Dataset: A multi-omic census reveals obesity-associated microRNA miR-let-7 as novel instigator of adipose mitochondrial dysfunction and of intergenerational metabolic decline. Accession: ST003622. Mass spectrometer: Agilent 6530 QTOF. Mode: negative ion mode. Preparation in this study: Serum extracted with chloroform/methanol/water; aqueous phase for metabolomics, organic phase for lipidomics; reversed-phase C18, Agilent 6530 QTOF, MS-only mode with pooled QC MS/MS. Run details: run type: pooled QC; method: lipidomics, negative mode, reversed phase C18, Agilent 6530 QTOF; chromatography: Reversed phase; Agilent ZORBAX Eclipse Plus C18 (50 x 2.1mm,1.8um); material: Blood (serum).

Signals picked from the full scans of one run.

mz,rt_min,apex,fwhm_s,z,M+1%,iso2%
581.030,9.34,1.1e3,3,-,-,-
340.128,9.35,1.5e3,149,-,-,-
282.258,9.35,1.4e3,5,-,-,-
499.029,9.35,1.1e3,7,-,-,-
383.175,9.35,1.3e3,20,-,-,-
282.978,9.35,1.1e3,8,-,-,-
401.136,9.36,1.5e3,18,-,-,-
159.113,9.36,1.1e3,8,-,-,-
155.004,9.37,2.3e3,3,-,-,-
634.037,9.37,1.5e3,5,-,-,-
209.009,9.38,3.0e3,281,-,-,-
785.012,9.38,2.0e3,4,-,-,-
301.012,9.38,1.4e3,39,-,-,-
430.159,9.38,1.1e3,35,-,-,-
274.969,9.38,1.1e3,7,-,-,-
397.233,9.39,1.2e3,9,-,-,-
687.003,9.39,1.2e3,9,-,-,-
102.935,9.39,1.1e3,9,-,-,-
283.035,9.40,2.9e3,77,-,-,-
181.074,9.40,1.2e3,7,-,-,-
212.102,9.40,1.1e3,3,-,-,-
219.011,9.40,1.7e3,24,-,-,-
447.035,9.41,2.0e3,4,1,30,-
155.031,9.42,1.5e3,6,-,-,-
288.021,9.43,1.6e3,11,-,-,-
134.050,9.43,1.2e3,25,-,-,-
489.287,9.44,1.4e3,49,-,-,-
299.150,9.44,1.3e3,7,-,-,-
423.132,9.44,1.3e3,3,-,-,-
159.081,9.45,2.0e3,15,-,-,-
297.086,9.45,1.6e3,10,-,-,-
766.730,9.45,2.3e3,8,-,-,-
983.006,9.45,2.2e3,77,-,-,-
203.034,9.45,1.5e3,4,-,-,-
239.001,9.45,1.4e3,13,-,-,-
965.998,9.45,1.4e3,48,-,-,-
389.029,9.45,1.4e3,9,-,-,-
241.219,9.45,1.2e3,10,-,-,-
376.105,9.47,2.4e3,126,-,-,-
337.232,9.47,1.3e3,5,-,-,-
767.733,9.48,1.4e3,9,1,45,-
483.138,9.48,1.1e3,4,-,-,-
367.006,9.49,1.5e3,10,-,-,-
146.975,9.49,1.2e3,4,-,-,-
487.309,9.49,1.1e3,29,-,-,-
195.090,9.50,1.3e3,7,-,-,-
159.118,9.50,1.1e3,4,-,-,-
581.024,9.50,1.1e3,5,-,-,-
797.740,9.50,1.1e3,8,-,-,-
225.021,9.50,1.9e3,13,-,-,-
736.715,9.50,1.3e3,11,1,56,61
560.996,9.50,1.2e3,45,-,-,-
499.174,9.50,1.1e3,15,-,-,-
364.980,9.51,1.3e3,21,-,-,-
160.063,9.51,1.1e3,8,-,-,-
284.269,9.51,1.1e3,8,-,-,-
485.011,9.52,1.9e3,43,-,-,-
796.739,9.52,1.5e3,9,-,-,-
833.012,9.52,1.3e3,51,-,-,-
390.002,9.52,1.2e3,5,-,-,-
307.031,9.53,1.6e3,25,-,-,-
469.212,9.53,1.1e3,3,-,-,-
684.982,9.55,1.4e3,38,-,-,-
151.004,9.55,1.3e3,9,-,-,-
806.994,9.55,1.2e3,12,-,-,-
146.979,9.55,1.2e3,4,-,-,-
282.980,9.55,1.1e3,4,-,-,-
467.308,9.55,1.1e3,39,-,-,-
441.003,9.55,2.0e3,108,-,-,-
602.978,9.55,1.7e3,79,-,-,-
233.034,9.55,1.5e3,19,-,-,-
465.017,9.55,1.2e3,61,-,-,-
471.027,9.55,1.2e3,5,-,-,-
387.199,9.57,1.6e3,3,-,-,-
240.102,9.57,1.2e3,6,-,-,-
202.034,9.58,1.6e3,21,-,-,-
337.237,9.58,1.5e3,4,-,-,-
203.030,9.58,1.4e3,4,-,-,-
155.009,9.59,2.4e3,4,-,-,-
520.970,9.59,1.4e3,32,-,-,-
297.091,9.59,1.4e3,4,-,-,-
239.005,9.59,1.4e3,11,-,-,-
403.123,9.60,1.4e3,22,-,-,-
383.016,9.60,1.3e3,22,-,-,-
389.034,9.60,1.1e3,4,-,-,-
197.967,9.61,1.6e3,194,-,-,-
198.978,9.61,1.5e3,9,-,-,-
151.002,9.61,1.4e3,6,-,-,-
447.032,9.62,2.0e3,19,-,-,-
687.007,9.63,1.3e3,23,-,-,-
489.287,9.63,1.3e3,10,-,-,-
397.231,9.63,1.2e3,4,-,-,-
221.002,9.64,1.9e3,20,-,-,-
256.242,9.64,1.6e3,7,-,-,-
225.025,9.64,1.5e3,2,-,-,-
227.204,9.64,1.3e3,25,-,-,-
859.011,9.64,1.1e3,46,-,-,-
381.232,9.64,1.1e3,6,-,-,-
297.086,9.64,1.5e3,6,-,-,-
182.998,9.64,1.1e3,6,-,-,-
